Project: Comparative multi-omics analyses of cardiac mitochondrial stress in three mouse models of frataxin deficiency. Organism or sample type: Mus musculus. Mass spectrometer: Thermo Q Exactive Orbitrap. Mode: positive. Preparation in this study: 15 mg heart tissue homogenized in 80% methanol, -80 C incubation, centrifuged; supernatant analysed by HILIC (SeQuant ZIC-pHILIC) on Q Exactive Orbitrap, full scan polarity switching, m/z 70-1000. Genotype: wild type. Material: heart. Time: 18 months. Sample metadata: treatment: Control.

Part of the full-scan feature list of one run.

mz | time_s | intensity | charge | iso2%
171.149 | 14 | 1.2e6 | - | -
83.060 | 30 | 2.5e6 | - | -
81.045 | 30 | 1.7e6 | - | -
171.149 | 49 | 1.1e6 | - | -
171.149 | 61 | 1.1e6 | - | -
81.045 | 69 | 1.7e6 | - | -
83.060 | 78 | 2.5e6 | - | -
81.045 | 78 | 1.8e6 | - | -
171.149 | 83 | 9.9e5 | - | -
171.149 | 91 | 1.0e6 | - | -
74.096 | 91 | 7.5e5 | - | -
114.091 | 92 | 9.3e5 | - | -
118.086 | 95 | 8.3e5 | - | -
114.091 | 103 | 9.2e5 | - | -
130.159 | 104 | 6.9e5 | - | -
114.066 | 106 | 1.4e6 | - | -
393.285 | 112 | 6.6e6 | 1 | 3
376.259 | 112 | 2.3e6 | 1 | 3
434.312 | 114 | 5.5e5 | 1 | 3
114.091 | 118 | 9.7e5 | - | -
130.159 | 118 | 7.0e5 | - | -
384.295 | 119 | 5.5e5 | - | -
316.211 | 120 | 1.2e6 | 1 | -
309.227 | 123 | 1.5e6 | - | -
326.253 | 123 | 1.1e6 | 1 | -
613.351 | 123 | 1.0e6 | 1 | 28
240.086 | 125 | 1.2e6 | - | -
83.060 | 126 | 6.9e6 | - | -
81.045 | 126 | 2.5e6 | - | -
238.099 | 127 | 8.3e8 | 1 | 33
125.015 | 127 | 1.1e7 | 1 | 27
251.185 | 127 | 2.5e6 | 1 | -
168.039 | 127 | 2.3e6 | 1 | -
95.060 | 127 | 7.9e5 | - | -
165.010 | 127 | 7.1e5 | - | -
648.379 | 127 | 5.3e5 | - | -
207.057 | 129 | 1.4e7 | - | -
166.042 | 129 | 7.4e6 | - | -
179.062 | 129 | 5.4e6 | 1 | 34
220.088 | 129 | 5.0e6 | 1 | 27
239.097 | 129 | 3.5e6 | - | -
416.227 | 129 | 1.1e6 | 1 | -
152.026 | 129 | 7.2e5 | 1 | 31
115.053 | 129 | 5.7e5 | - | -
238.111 | 130 | 5.3e6 | 1 | 106
241.094 | 130 | 1.4e6 | - | -
171.149 | 130 | 9.9e5 | - | -
189.046 | 130 | 9.2e5 | - | -
238.076 | 130 | 8.5e5 | - | -
256.090 | 130 | 7.3e5 | - | -
209.054 | 131 | 4.3e6 | 1 | -
238.083 | 131 | 2.2e6 | - | -
238.119 | 131 | 1.3e6 | - | -
114.091 | 131 | 1.3e6 | - | -
163.031 | 131 | 9.7e5 | 1 | 39
560.327 | 131 | 6.6e5 | - | -
83.060 | 132 | 8.5e6 | 1 | -
208.060 | 132 | 1.8e6 | - | -
254.094 | 134 | 2.1e6 | 1 | -
114.066 | 134 | 1.5e6 | - | -
167.045 | 134 | 8.0e5 | - | -
520.332 | 134 | 7.7e5 | 1 | -
604.353 | 134 | 6.6e5 | 1 | -
224.083 | 135 | 3.4e7 | 1 | 33
476.306 | 135 | 1.3e6 | 1 | -
516.301 | 135 | 6.1e5 | 1 | -
432.280 | 137 | 2.0e6 | 1 | 4
388.253 | 139 | 2.9e6 | 1 | 4
193.143 | 139 | 6.5e5 | - | -
344.227 | 142 | 3.1e6 | 1 | 2
118.086 | 142 | 5.8e5 | - | -
83.060 | 146 | 5.2e6 | - | -
300.201 | 146 | 2.0e6 | 1 | 2
283.174 | 146 | 9.2e5 | 1 | -
114.091 | 147 | 1.0e6 | - | -
95.060 | 151 | 6.5e5 | - | -
239.148 | 152 | 1.7e6 | 1 | -
114.066 | 152 | 1.4e6 | - | -
256.175 | 152 | 1.3e6 | 1 | -
192.159 | 154 | 1.7e6 | 1 | -
221.099 | 154 | 1.1e6 | - | -
477.190 | 154 | 1.0e6 | 1 | 42
240.078 | 156 | 1.4e6 | 1 | 33
221.110 | 157 | 1.5e8 | 1 | 4
222.109 | 157 | 8.5e5 | 1 | 102
174.149 | 157 | 5.5e5 | 1 | -
114.091 | 160 | 1.3e6 | - | -
221.101 | 160 | 8.0e5 | - | -
230.084 | 160 | 6.0e5 | 1 | -
195.122 | 161 | 3.3e6 | 1 | -
217.105 | 161 | 6.3e5 | 1 | -
212.149 | 161 | 5.5e5 | 1 | -
83.060 | 163 | 7.4e6 | 1 | -
171.149 | 163 | 1.0e6 | - | -
138.091 | 165 | 1.0e6 | 1 | -
130.159 | 165 | 6.9e5 | - | -
198.052 | 166 | 7.3e6 | 1 | 1
181.026 | 166 | 6.3e6 | 1 | 1
222.052 | 166 | 5.7e6 | 1 | 1
239.079 | 166 | 1.9e6 | 1 | -
244.034 | 166 | 1.4e6 | 1 | -
203.008 | 166 | 1.1e6 | 1 | -
316.248 | 166 | 7.9e5 | 1 | 2
401.129 | 166 | 6.3e5 | 1 | -
81.045 | 169 | 2.0e6 | - | -
95.060 | 169 | 7.7e5 | - | -
357.103 | 170 | 1.1e6 | 1 | 37
314.232 | 172 | 1.1e6 | 1 | 2
118.086 | 173 | 5.5e5 | - | -
83.060 | 175 | 5.2e6 | - | -
81.045 | 175 | 1.8e6 | - | -
151.096 | 177 | 3.2e6 | 1 | -
360.201 | 177 | 1.9e6 | 1 | 3
173.078 | 177 | 1.4e6 | 1 | -
168.123 | 177 | 1.2e6 | 1 | -
288.216 | 178 | 4.1e6 | 1 | 1
254.094 | 178 | 2.0e6 | 1 | 29
244.190 | 178 | 8.1e5 | 1 | -
358.258 | 178 | 5.4e5 | 1 | -
226.180 | 178 | 5.4e5 | 1 | -
124.087 | 179 | 1.9e6 | 1 | -
286.201 | 179 | 6.9e5 | 1 | -
127.086 | 179 | 5.9e5 | 1 | -
247.166 | 181 | 2.4e6 | 1 | -
332.243 | 181 | 1.1e6 | 1 | 2
298.096 | 186 | 1.3e6 | 1 | 4
83.060 | 188 | 3.5e6 | - | -
81.045 | 190 | 1.8e6 | - | -
114.066 | 190 | 1.4e6 | - | -
130.159 | 198 | 7.3e5 | - | -
260.185 | 199 | 2.8e6 | 1 | -
95.060 | 199 | 6.1e5 | - | -
171.149 | 200 | 1.0e6 | - | -
123.055 | 201 | 4.4e7 | 1 | -
202.180 | 207 | 9.2e6 | 1 | -
130.159 | 208 | 7.5e5 | - | -
153.066 | 212 | 7.3e5 | - | -
302.196 | 216 | 2.2e6 | 1 | 2
96.044 | 217 | 5.6e5 | 1 | -
81.045 | 221 | 1.9e6 | - | -
95.060 | 221 | 7.0e5 | - | -
250.093 | 233 | 7.8e5 | 1 | -
171.149 | 242 | 9.8e5 | - | -
81.045 | 244 | 1.9e6 | - | -
171.149 | 251 | 9.6e5 | - | -
83.060 | 258 | 2.8e6 | - | -
83.060 | 267 | 2.5e6 | - | -
130.159 | 280 | 2.6e6 | 1 | -
246.170 | 281 | 9.1e5 | 1 | -
83.060 | 289 | 2.5e6 | - | -
124.087 | 289 | 8.7e5 | - | -
150.112 | 300 | 1.2e6 | 1 | -
171.149 | 313 | 9.6e5 | - | -
81.045 | 317 | 1.7e6 | - | -
114.091 | 321 | 8.8e5 | - | -
232.154 | 322 | 2.9e7 | 1 | 1
83.060 | 326 | 5.0e6 | - | -
160.133 | 326 | 7.6e5 | 1 | -
269.101 | 327 | 7.4e5 | - | -
268.103 | 329 | 6.1e7 | 1 | 1
180.138 | 334 | 1.6e6 | 1 | -
136.062 | 336 | 1.8e7 | 1 | -
247.166 | 336 | 1.1e6 | - | -
137.065 | 336 | 1.0e6 | 1 | -
130.159 | 336 | 7.1e5 | - | -
118.086 | 337 | 1.6e6 | 1 | -
236.164 | 337 | 1.1e6 | 1 | 1
124.087 | 339 | 8.4e5 | - | -
95.060 | 339 | 5.7e5 | - | -
81.045 | 340 | 1.6e6 | - | -
276.180 | 345 | 8.2e5 | 1 | -
114.066 | 351 | 4.3e7 | 1 | -
227.125 | 351 | 5.5e6 | 1 | -
136.048 | 351 | 2.5e6 | 1 | -
115.069 | 351 | 2.0e6 | 1 | -
172.119 | 351 | 1.0e6 | 1 | -
165.051 | 351 | 9.5e5 | - | -
130.159 | 351 | 7.5e5 | - | -
249.107 | 351 | 7.0e5 | 1 | -
171.149 | 356 | 9.7e5 | - | -
146.117 | 359 | 1.1e7 | 1 | -
165.051 | 359 | 1.1e6 | - | -
230.139 | 361 | 6.2e5 | 1 | -
95.060 | 363 | 5.7e5 | - | -
114.091 | 365 | 8.0e5 | - | -
218.138 | 366 | 2.3e7 | 1 | 1
81.045 | 368 | 1.6e6 | - | -
241.154 | 370 | 5.8e6 | 1 | 1
229.164 | 373 | 7.5e5 | 1 | -
83.060 | 375 | 4.5e6 | - | -
114.091 | 375 | 9.2e5 | - | -
229.154 | 377 | 1.5e8 | 1 | 1
251.136 | 377 | 2.1e6 | 1 | -
457.301 | 377 | 2.0e6 | 1 | 4
230.152 | 377 | 1.2e6 | - | -
83.060 | 384 | 3.8e6 | - | -
137.046 | 387 | 9.4e6 | 1 | -
159.028 | 387 | 4.7e6 | 1 | -
200.054 | 387 | 9.1e5 | 1 | -
175.001 | 387 | 8.9e5 | 1 | 6
295.066 | 387 | 6.2e5 | 1 | -
171.149 | 389 | 8.9e5 | - | -
144.102 | 396 | 1.6e6 | - | -
123.055 | 396 | 1.5e6 | - | -
165.051 | 396 | 1.3e6 | - | -
118.086 | 396 | 1.2e6 | - | -
118.122 | 396 | 1.1e6 | 1 | -
76.076 | 397 | 6.7e5 | - | -
144.102 | 400 | 2.4e6 | 1 | -
76.076 | 401 | 3.8e6 | - | -
178.122 | 401 | 6.6e5 | 1 | -
258.170 | 403 | 5.3e5 | 1 | -
262.164 | 405 | 5.3e6 | 1 | 1
166.086 | 406 | 1.6e7 | 1 | -
120.081 | 406 | 5.2e6 | 1 | -
210.050 | 406 | 7.5e5 | 1 | -
98.058 | 409 | 5.4e5 | 1 | -
151.144 | 410 | 2.5e7 | 1 | -
152.147 | 410 | 1.7e6 | 1 | -
76.076 | 411 | 1.5e7 | 1 | -
81.045 | 411 | 1.5e6 | - | -
83.060 | 413 | 4.6e6 | - | -
114.066 | 413 | 1.2e6 | - | -
215.139 | 413 | 1.0e6 | - | -
95.060 | 413 | 5.3e5 | - | -
165.051 | 415 | 1.6e6 | - | -
205.121 | 415 | 1.1e6 | - | -
171.149 | 415 | 1.0e6 | - | -
114.091 | 416 | 8.9e5 | - | -
204.138 | 416 | 5.3e5 | - | -
86.096 | 418 | 1.5e6 | 1 | -
85.028 | 418 | 8.2e5 | 1 | -
204.123 | 419 | 3.8e8 | 1 | 1
226.104 | 419 | 3.0e6 | 1 | -
205.121 | 419 | 1.4e6 | - | -
144.102 | 419 | 9.7e5 | 1 | -
132.102 | 420 | 1.8e7 | 1 | -
407.238 | 420 | 6.8e6 | 1 | 3
81.045 | 420 | 1.4e6 | - | -
432.270 | 420 | 5.6e5 | 1 | -
204.133 | 421 | 2.3e6 | 1 | -
145.049 | 421 | 6.0e5 | 1 | -
140.068 | 424 | 8.8e5 | - | -
321.201 | 425 | 7.5e5 | 1 | -
182.048 | 426 | 8.5e5 | 1 | -
136.076 | 426 | 5.4e5 | 1 | -
196.133 | 428 | 1.8e6 | 1 | -
81.045 | 428 | 1.4e6 | - | -
158.154 | 428 | 1.1e6 | 1 | -
118.086 | 430 | 9.3e7 | 1 | -
176.139 | 430 | 6.5e6 | 1 | 2
140.068 | 430 | 2.8e6 | 1 | -
257.147 | 430 | 1.5e6 | 1 | -
123.055 | 431 | 1.4e6 | - | -
235.165 | 431 | 5.6e5 | 1 | -
218.138 | 435 | 2.6e6 | 1 | -
137.046 | 436 | 2.0e7 | 1 | -
269.087 | 436 | 7.8e6 | 1 | 1
114.066 | 436 | 1.2e6 | - | -
537.168 | 436 | 1.2e6 | 1 | 5
220.118 | 437 | 9.8e6 | 1 | 1
291.069 | 437 | 9.7e6 | 1 | 1
242.099 | 437 | 7.9e6 | 1 | 1
559.150 | 437 | 2.7e6 | 1 | 5
332.096 | 437 | 1.5e6 | 1 | 1
81.045 | 437 | 1.2e6 | - | -
114.091 | 437 | 9.0e5 | - | -
307.043 | 439 | 2.0e6 | 1 | 7
119.089 | 439 | 1.2e6 | - | -
248.149 | 441 | 4.9e7 | 1 | 1
132.102 | 441 | 1.1e7 | 1 | -
86.096 | 441 | 1.1e6 | 1 | -
133.105 | 441 | 6.0e5 | 1 | -
83.060 | 442 | 3.9e6 | - | -
212.128 | 445 | 5.2e5 | 1 | -
176.128 | 447 | 2.1e7 | 1 | -
162.076 | 449 | 2.2e6 | 1 | -
114.091 | 451 | 8.3e5 | - | -
139.058 | 451 | 7.4e5 | - | -
138.055 | 453 | 9.4e6 | 1 | -
171.076 | 455 | 1.2e6 | 1 | -
141.066 | 457 | 6.3e5 | - | -
166.086 | 459 | 4.3e6 | 1 | -
83.060 | 459 | 3.1e6 | - | -
162.112 | 460 | 5.8e5 | 1 | 14
141.066 | 462 | 1.2e6 | 1 | 2
139.058 | 463 | 6.6e5 | 1 | -
83.060 | 464 | 3.3e6 | - | -
188.070 | 464 | 2.4e6 | 1 | -
205.097 | 466 | 3.8e6 | 1 | -
244.092 | 466 | 1.6e6 | 1 | -
112.050 | 466 | 1.2e6 | 1 | -
266.074 | 467 | 1.7e6 | 1 | 1
81.045 | 467 | 1.4e6 | - | -
150.058 | 468 | 7.9e6 | 1 | 4
83.060 | 468 | 3.2e6 | - | -
133.032 | 468 | 9.0e5 | 1 | 3
282.119 | 468 | 6.5e5 | 1 | -
246.094 | 469 | 9.2e5 | 1 | -
180.032 | 473 | 6.5e5 | 1 | 4
141.066 | 477 | 1.3e6 | 1 | -
114.066 | 477 | 1.2e6 | - | -
83.060 | 480 | 3.1e6 | - | -
196.097 | 482 | 3.1e6 | 1 | -
104.070 | 485 | 2.1e6 | 1 | -
176.128 | 488 | 1.6e7 | 1 | -
130.086 | 488 | 2.0e6 | 1 | -
246.094 | 492 | 6.3e5 | 1 | -
104.107 | 493 | 1.9e6 | - | -
171.113 | 493 | 7.3e5 | - | -
182.117 | 493 | 5.5e5 | - | -
194.117 | 493 | 5.4e5 | 1 | -
104.107 | 497 | 5.9e6 | - | -
192.123 | 497 | 1.6e6 | 1 | 1
184.064 | 497 | 8.5e5 | 1 | 5
189.073 | 498 | 7.3e5 | 1 | -
114.066 | 500 | 1.4e6 | - | -
119.089 | 500 | 7.7e5 | 1 | -
104.107 | 501 | 1.8e7 | - | -
118.086 | 501 | 1.3e7 | 1 | -
170.092 | 501 | 3.3e6 | 1 | 1
72.081 | 501 | 7.2e5 | 1 | -
124.087 | 502 | 7.5e5 | 1 | -
241.154 | 503 | 4.4e6 | 1 | 1
83.060 | 503 | 2.9e6 | - | -
160.097 | 505 | 2.8e6 | 1 | -
168.102 | 505 | 9.4e5 | 1 | -
116.070 | 506 | 2.5e7 | 1 | -
306.080 | 506 | 7.8e5 | 1 | -
205.118 | 506 | 5.3e5 | 1 | -
104.107 | 508 | 5.1e7 | 1 | -
105.110 | 511 | 3.1e6 | 1 | -
104.107 | 512 | 5.4e7 | 1 | -
229.154 | 517 | 1.9e8 | 1 | 1
230.152 | 517 | 1.3e6 | - | -
81.045 | 517 | 1.1e6 | - | -
251.136 | 517 | 1.1e6 | 1 | -
118.086 | 518 | 1.0e6 | - | -
83.060 | 520 | 3.7e6 | - | -
229.164 | 520 | 9.0e5 | 1 | -
83.060 | 526 | 3.7e6 | - | -
160.126 | 526 | 1.3e6 | - | -
162.105 | 528 | 1.7e6 | - | -
162.121 | 528 | 7.8e5 | - | -
160.133 | 530 | 3.1e8 | 1 | -
162.112 | 530 | 2.7e8 | 1 | 1
321.238 | 530 | 5.1e6 | 1 | 2
83.060 | 530 | 3.8e6 | - | -
184.094 | 530 | 2.1e6 | 1 | -
319.258 | 530 | 2.0e6 | 1 | -
323.217 | 530 | 1.4e6 | 1 | -
161.130 | 530 | 1.1e6 | 1 | -
182.115 | 530 | 6.8e5 | - | -
104.107 | 532 | 2.6e7 | - | -
163.109 | 532 | 9.1e5 | 1 | -
146.117 | 533 | 9.2e6 | 1 | 3
162.106 | 533 | 2.0e6 | - | -
81.045 | 533 | 1.3e6 | - | -
162.118 | 533 | 1.3e6 | - | -
160.142 | 533 | 1.2e6 | - | -
160.143 | 533 | 8.0e5 | - | -
265.212 | 534 | 6.4e6 | 1 | -
83.060 | 534 | 3.8e6 | - | -
168.102 | 534 | 2.6e6 | 1 | -
263.232 | 534 | 1.6e6 | 1 | -
104.107 | 537 | 1.6e8 | 1 | -
81.045 | 537 | 1.2e6 | - | -
105.104 | 537 | 6.2e5 | - | -
165.051 | 538 | 2.9e6 | 1 | -
124.076 | 538 | 1.2e6 | 1 | -
165.054 | 538 | 5.2e5 | 1 | -
182.081 | 539 | 4.4e6 | 1 | -
136.076 | 539 | 6.9e5 | 1 | -
206.077 | 542 | 1.3e6 | - | -
86.096 | 542 | 1.3e6 | - | -
126.102 | 545 | 7.3e6 | 1 | -
86.096 | 547 | 2.0e6 | 1 | -
357.213 | 549 | 3.9e6 | 1 | 2
106.086 | 551 | 4.5e6 | 1 | -
139.050 | 551 | 1.2e6 | 1 | -
170.092 | 553 | 2.9e7 | 1 | -
118.086 | 556 | 3.1e6 | 1 | -
125.071 | 556 | 5.9e5 | 1 | -
175.108 | 557 | 1.0e6 | 1 | -
234.077 | 561 | 9.4e5 | - | -
176.128 | 564 | 3.1e6 | 1 | -
104.070 | 569 | 1.2e6 | 1 | -
171.113 | 573 | 8.1e5 | 1 | -
162.112 | 577 | 2.1e6 | - | -
262.128 | 579 | 1.1e7 | 1 | 1
160.133 | 579 | 9.0e5 | - | -
212.095 | 580 | 3.1e6 | - | -
786.163 | 580 | 3.0e6 | 1 | 9
114.066 | 580 | 1.6e6 | - | -
276.191 | 580 | 6.2e5 | 1 | -
808.145 | 580 | 5.8e5 | 1 | 6
83.060 | 584 | 3.1e6 | - | -
241.129 | 585 | 1.4e6 | 1 | -
280.092 | 587 | 1.4e6 | 1 | -
114.066 | 589 | 3.6e6 | - | -
